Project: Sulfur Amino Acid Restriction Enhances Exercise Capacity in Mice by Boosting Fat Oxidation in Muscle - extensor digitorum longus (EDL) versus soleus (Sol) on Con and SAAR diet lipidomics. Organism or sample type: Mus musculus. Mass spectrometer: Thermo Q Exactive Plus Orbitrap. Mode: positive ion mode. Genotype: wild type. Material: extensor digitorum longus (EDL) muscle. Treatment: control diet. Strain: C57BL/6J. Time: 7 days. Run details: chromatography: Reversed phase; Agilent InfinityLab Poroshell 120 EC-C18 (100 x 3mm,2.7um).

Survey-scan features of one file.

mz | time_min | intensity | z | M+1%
854.566 | 13.99 | 1.4e6 | 1 | 63
833.346 | 13.99 | 3.4e5 | - | -
717.561 | 14.01 | 3.9e5 | - | -
807.858 | 14.04 | 6.7e5 | - | -
807.848 | 14.06 | 8.9e5 | 1 | 54
809.316 | 14.06 | 7.5e5 | 1 | 49
512.430 | 14.06 | 7.1e5 | 1 | 45
744.552 | 14.06 | 6.8e5 | 1 | 46
925.700 | 14.06 | 3.4e5 | - | -
447.346 | 14.06 | 3.2e5 | - | -
623.502 | 14.08 | 2.5e6 | 1 | 47
713.655 | 14.08 | 1.5e6 | 1 | 47
882.599 | 14.08 | 1.4e6 | 1 | 55
718.574 | 14.08 | 9.4e5 | 1 | 37
694.459 | 14.08 | 7.3e5 | 1 | 58
677.432 | 14.08 | 5.5e5 | 1 | 68
763.846 | 14.08 | 4.6e5 | 1 | 52
750.600 | 14.08 | 3.5e5 | 1 | 38
730.974 | 14.08 | 3.4e5 | 1 | 42
623.464 | 14.08 | 3.3e5 | - | -
446.362 | 14.08 | 3.3e5 | - | -
810.329 | 14.08 | 3.3e5 | - | -
866.637 | 14.08 | 3.2e5 | 1 | 71
641.302 | 14.10 | 2.3e6 | 1 | 22
786.503 | 14.10 | 2.0e6 | 1 | 50
881.637 | 14.10 | 9.6e5 | 1 | 63
397.367 | 14.10 | 5.4e5 | 1 | 28
765.193 | 14.10 | 4.9e5 | - | -
851.625 | 14.10 | 3.9e5 | 1 | 33
753.587 | 14.13 | 7.0e5 | 1 | 41
642.317 | 14.13 | 6.9e5 | 1 | 26
722.512 | 14.15 | 6.8e5 | 1 | 53
458.101 | 14.15 | 3.3e5 | 1 | 21
735.202 | 14.17 | 7.2e5 | 1 | 46
746.510 | 14.17 | 6.1e5 | 1 | 45
623.479 | 14.17 | 4.8e5 | - | -
818.567 | 14.17 | 4.8e5 | 1 | 59
794.566 | 14.17 | 4.2e5 | 1 | 68
864.552 | 14.20 | 1.6e6 | 1 | 51
851.684 | 14.20 | 4.8e5 | 1 | 63
783.884 | 14.20 | 4.2e5 | 1 | 45
770.569 | 14.20 | 3.3e5 | - | -
733.935 | 14.22 | 8.0e5 | 1 | 43
649.518 | 14.24 | 1.3e6 | 1 | 49
812.555 | 14.24 | 1.1e6 | 1 | 42
907.652 | 14.24 | 6.1e5 | 1 | 76
789.833 | 14.24 | 3.7e5 | 1 | 44
858.599 | 14.27 | 2.4e6 | 1 | 48
812.517 | 14.27 | 1.7e6 | 1 | 57
674.510 | 14.27 | 8.0e5 | 1 | 41
631.446 | 14.27 | 5.6e5 | 1 | 36
724.529 | 14.27 | 4.7e5 | - | -
735.212 | 14.27 | 4.3e5 | - | -
788.520 | 14.27 | 4.0e5 | - | -
650.497 | 14.27 | 3.4e5 | - | -
757.622 | 14.31 | 9.9e5 | 1 | 41
760.924 | 14.36 | 5.6e5 | - | -
761.255 | 14.38 | 2.3e6 | 1 | 45
877.699 | 14.38 | 1.2e6 | 1 | 55
759.928 | 14.38 | 7.1e5 | - | -
847.688 | 14.38 | 3.3e5 | - | -
733.622 | 14.40 | 2.5e6 | 1 | 47
744.592 | 14.40 | 2.4e6 | 1 | 42
586.438 | 14.40 | 4.9e5 | 1 | 49
833.674 | 14.40 | 4.4e5 | - | -
759.912 | 14.43 | 1.7e6 | 1 | 44
692.521 | 14.43 | 1.2e6 | 1 | 44
846.599 | 14.43 | 9.2e5 | 1 | 47
771.571 | 14.43 | 8.8e5 | 2 | 109
760.826 | 14.43 | 4.9e5 | - | -
728.603 | 14.45 | 1.4e6 | 1 | 44
798.541 | 14.45 | 7.7e5 | 1 | 44
761.267 | 14.45 | 4.9e5 | 1 | 47
795.597 | 14.47 | 5.6e5 | - | -
650.644 | 14.50 | 5.9e5 | 1 | 34
536.467 | 14.52 | 2.6e6 | 1 | 35
563.575 | 14.52 | 1.6e6 | 1 | 41
607.508 | 14.52 | 1.3e6 | 1 | 48
552.404 | 14.52 | 9.8e5 | 1 | 32
607.390 | 14.52 | 7.8e5 | 1 | 40
783.636 | 14.52 | 6.9e5 | 1 | 52
749.178 | 14.52 | 5.4e5 | 1 | 46
561.560 | 14.52 | 4.9e5 | 1 | 56
508.282 | 14.52 | 3.8e5 | 1 | 21
732.590 | 14.52 | 3.3e5 | 1 | 48
396.383 | 14.54 | 1.3e6 | - | -
641.302 | 14.54 | 1.3e6 | 1 | 32
865.641 | 14.54 | 1.2e6 | 1 | 65
713.654 | 14.54 | 8.2e5 | 1 | 49
776.617 | 14.54 | 7.7e5 | 1 | 48
683.607 | 14.54 | 7.7e5 | 1 | 47
730.538 | 14.54 | 6.6e5 | 1 | 62
746.570 | 14.54 | 6.6e5 | 1 | 55
404.315 | 14.54 | 6.0e5 | - | -
266.284 | 14.54 | 5.6e5 | - | -
444.419 | 14.54 | 5.1e5 | - | -
364.260 | 14.54 | 5.0e5 | 1 | 35
963.904 | 14.54 | 5.0e5 | - | -
747.872 | 14.54 | 4.9e5 | 1 | 53
814.570 | 14.54 | 4.8e5 | 1 | 50
552.571 | 14.54 | 4.6e5 | 1 | 30
463.425 | 14.54 | 4.6e5 | - | -
665.595 | 14.54 | 4.5e5 | 1 | 57
478.316 | 14.54 | 3.5e5 | 1 | 40
437.434 | 14.54 | 3.4e5 | - | -
458.362 | 14.54 | 3.3e5 | - | -
279.158 | 14.54 | 3.2e5 | - | -
703.625 | 14.57 | 2.7e6 | 1 | 18
860.615 | 14.57 | 1.9e6 | 1 | 52
665.654 | 14.57 | 1.9e6 | - | -
531.407 | 14.57 | 1.8e6 | 1 | 31
429.372 | 14.57 | 1.6e6 | 1 | 35
440.349 | 14.57 | 1.6e6 | 1 | 28
804.589 | 14.57 | 1.5e6 | 1 | 52
517.472 | 14.57 | 1.4e6 | 1 | 29
698.263 | 14.57 | 1.3e6 | 1 | 21
657.592 | 14.57 | 1.2e6 | 1 | 43
754.537 | 14.57 | 1.1e6 | 1 | 70
770.606 | 14.57 | 9.3e5 | 1 | 53
358.200 | 14.57 | 8.6e5 | 1 | 34
491.456 | 14.57 | 7.3e5 | - | -
385.273 | 14.57 | 7.0e5 | 1 | 40
788.721 | 14.57 | 6.3e5 | 1 | 52
683.655 | 14.57 | 5.4e5 | 1 | 14
723.601 | 14.57 | 5.2e5 | 1 | 72
413.265 | 14.57 | 5.1e5 | - | -
505.472 | 14.57 | 5.1e5 | - | -
800.723 | 14.57 | 5.1e5 | 1 | 49
425.377 | 14.57 | 4.8e5 | 1 | 16
749.188 | 14.57 | 4.8e5 | 1 | 52
667.613 | 14.57 | 4.1e5 | - | -
468.477 | 14.57 | 3.9e5 | - | -
758.713 | 14.57 | 3.9e5 | - | -
707.605 | 14.57 | 3.8e5 | - | -
465.466 | 14.57 | 3.7e5 | 1 | 40
482.492 | 14.57 | 3.7e5 | - | -
423.361 | 14.57 | 3.7e5 | 1 | 20
717.613 | 14.57 | 3.4e5 | 1 | 72
835.727 | 14.57 | 3.2e5 | - | -
613.271 | 14.57 | 3.2e5 | - | -
702.649 | 14.59 | 5.6e5 | 1 | 39
802.738 | 14.59 | 4.8e5 | 1 | 59
774.706 | 14.59 | 4.5e5 | - | -
663.452 | 14.59 | 4.0e5 | 1 | 59
772.726 | 14.59 | 3.9e5 | 1 | 48
746.511 | 14.59 | 3.7e5 | - | -
668.616 | 14.59 | 3.2e5 | - | -
866.568 | 14.61 | 2.0e6 | 1 | 54
804.552 | 14.61 | 1.1e6 | 1 | 45
451.450 | 14.61 | 7.9e5 | - | -
538.519 | 14.64 | 1.4e6 | 1 | 35
520.508 | 14.64 | 9.9e5 | 1 | 39
951.714 | 14.66 | 8.0e5 | 1 | 70
835.359 | 14.66 | 7.9e5 | - | -
839.612 | 14.66 | 3.7e5 | - | -
833.830 | 14.68 | 1.4e6 | 1 | 58
787.314 | 14.68 | 4.6e5 | - | -
845.587 | 14.68 | 4.5e5 | 2 | 82
892.655 | 14.68 | 3.8e5 | - | -
903.714 | 14.68 | 3.6e5 | 1 | 64
786.900 | 14.68 | 3.1e5 | 1 | 19
796.524 | 14.70 | 7.3e5 | 1 | 49
836.376 | 14.70 | 6.7e5 | - | -
780.554 | 14.70 | 5.9e5 | 1 | 55
814.611 | 14.73 | 1.1e6 | 1 | 14
835.361 | 14.75 | 6.9e5 | - | -
785.896 | 14.75 | 5.4e5 | 1 | 48
772.525 | 14.77 | 6.4e5 | 1 | 51
809.863 | 14.77 | 5.0e5 | 1 | 81
822.094 | 14.77 | 4.4e5 | - | -
787.297 | 14.77 | 4.2e5 | 1 | 74
809.652 | 14.80 | 7.6e5 | - | -
764.549 | 14.80 | 4.0e5 | - | -
806.604 | 14.80 | 3.2e5 | - | -
753.563 | 14.82 | 1.2e6 | 1 | 27
445.367 | 14.82 | 1.2e6 | 1 | 28
647.458 | 14.82 | 7.7e5 | 1 | 49
842.567 | 14.84 | 2.6e6 | 1 | 55
426.336 | 14.84 | 4.4e5 | 1 | 39
738.543 | 14.84 | 3.6e5 | - | -
665.595 | 14.84 | 3.1e5 | - | -
820.584 | 14.87 | 1.9e6 | 1 | 53
465.466 | 14.87 | 7.0e5 | - | -
580.602 | 14.87 | 4.9e5 | 1 | 43
934.733 | 14.87 | 4.5e5 | 1 | 70
564.534 | 14.89 | 2.3e6 | 1 | 45
815.537 | 14.89 | 1.7e6 | 1 | 29
495.404 | 14.89 | 1.4e6 | 1 | 32
791.840 | 14.89 | 8.8e5 | 1 | 55
772.585 | 14.89 | 5.5e5 | 1 | 51
556.493 | 14.89 | 5.5e5 | 1 | 36
778.565 | 14.89 | 3.7e5 | - | -
909.668 | 14.91 | 2.2e6 | 1 | 65
546.524 | 14.91 | 1.1e6 | 1 | 43
865.641 | 14.91 | 1.0e6 | 1 | 51
879.658 | 14.91 | 7.1e5 | 1 | 51
651.509 | 14.91 | 5.9e5 | - | -
840.627 | 14.91 | 5.4e5 | - | -
893.674 | 14.91 | 4.6e5 | 1 | 61
891.658 | 14.91 | 4.2e5 | - | -
